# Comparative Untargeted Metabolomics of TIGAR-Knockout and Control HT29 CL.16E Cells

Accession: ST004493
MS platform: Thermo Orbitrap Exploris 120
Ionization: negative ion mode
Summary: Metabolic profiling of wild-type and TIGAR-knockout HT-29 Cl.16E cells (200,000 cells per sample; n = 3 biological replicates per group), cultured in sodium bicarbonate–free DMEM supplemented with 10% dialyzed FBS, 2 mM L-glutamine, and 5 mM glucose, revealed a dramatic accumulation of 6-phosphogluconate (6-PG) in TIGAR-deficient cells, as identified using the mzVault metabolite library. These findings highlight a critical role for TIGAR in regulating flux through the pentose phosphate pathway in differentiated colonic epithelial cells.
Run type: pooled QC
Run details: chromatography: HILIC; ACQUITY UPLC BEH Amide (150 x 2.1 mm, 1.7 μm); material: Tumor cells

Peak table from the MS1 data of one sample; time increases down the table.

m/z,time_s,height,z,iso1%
123.9021,219,3.2e6,-,-
419.0543,219,2.6e6,-,-
421.0513,219,1.9e6,-,-
495.9981,219,1.5e6,1,30
116.9345,219,1.5e6,-,-
209.0126,219,1.3e6,-,-
137.0164,219,1.2e6,-,-
82.2775,219,1.1e6,-,-
371.9974,219,9.5e5,-,-
225.7959,219,7.7e5,-,-
127.8974,219,6.1e5,-,-
309.1013,219,4.8e5,-,-
185.9645,219,9.1e5,-,-
626.5479,219,7.8e5,-,-
199.0301,219,7.2e5,-,-
488.9690,220,7.5e5,-,-
490.9657,220,7.3e5,1,28
125.0164,220,7.1e5,-,-
398.1039,220,6.0e5,-,-
255.9915,220,5.0e5,-,-
604.3934,220,4.8e5,-,-
200.9863,220,4.4e5,-,-
79.4972,220,4.2e5,-,-
232.9248,220,4.1e5,-,-
72.0091,220,2.4e6,-,-
208.9548,220,6.7e5,-,-
184.0065,220,6.2e5,-,-
295.1300,220,4.6e5,-,-
75.2779,220,1.1e6,-,-
742.4991,220,2.1e6,-,-
125.9003,220,1.5e6,-,-
134.8947,220,7.8e5,-,-
187.0976,221,3.0e6,-,-
134.0473,221,7.3e5,-,-
112.9611,221,3.3e6,-,-
82.2775,221,8.8e5,-,-
540.0840,221,6.7e5,-,-
943.6522,221,4.2e5,-,-
202.0788,221,2.8e6,1,18
72.0091,221,2.1e6,-,-
